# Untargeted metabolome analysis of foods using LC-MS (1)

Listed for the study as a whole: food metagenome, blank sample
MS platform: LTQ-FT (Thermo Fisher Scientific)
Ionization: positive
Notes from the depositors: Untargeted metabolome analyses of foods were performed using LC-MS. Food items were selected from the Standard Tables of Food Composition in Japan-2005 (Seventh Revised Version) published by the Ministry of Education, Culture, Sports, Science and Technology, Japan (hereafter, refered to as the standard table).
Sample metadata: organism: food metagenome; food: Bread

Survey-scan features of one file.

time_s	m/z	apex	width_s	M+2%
4836	562.949	6.4e4	47	-
4836	962.241	6.4e4	43	-
4836	562.070	6.1e4	47	-
4836	612.644	6.1e4	47	-
4836	967.413	5.8e4	40	-
4836	1120.608	5.6e4	45	-
4836	613.847	5.2e4	35	-
4836	690.579	5.0e4	27	-
4836	1124.107	4.8e4	40	-
4836	673.219	4.3e4	43	-
4836	1127.628	4.2e4	33	-
4836	1381.085	4.0e4	28	-
4836	1122.355	3.5e4	40	-
4836	1125.865	3.5e4	45	-
4836	992.613	3.4e4	18	-
4836	481.133	3.2e4	47	-
4836	613.689	3.0e4	38	-
4836	1433.766	2.8e4	18	-
4836	735.909	2.5e4	7	-
4836	483.719	2.5e4	49	-
4836	845.072	2.3e4	47	-
4836	743.896	2.3e4	6	-
4836	561.632	2.2e4	45	-
4836	562.510	2.2e4	43	-
4838	956.499	8.9e4	23	-
4838	843.093	7.1e4	49	-
4838	519.302	6.9e4	38	-
4838	964.820	6.7e4	43	-
4838	519.210	5.7e4	45	-
4838	517.716	5.6e4	47	-
4838	750.201	5.6e4	47	-
4838	747.087	4.8e4	45	-
4838	677.017	4.8e4	47	-
4838	959.676	4.7e4	43	-
4838	561.194	4.6e4	47	-
4838	516.973	4.5e4	47	-
4838	560.321	4.4e4	47	-
4838	748.640	4.2e4	49	-
4838	563.831	3.9e4	47	-
4838	675.747	3.7e4	47	-
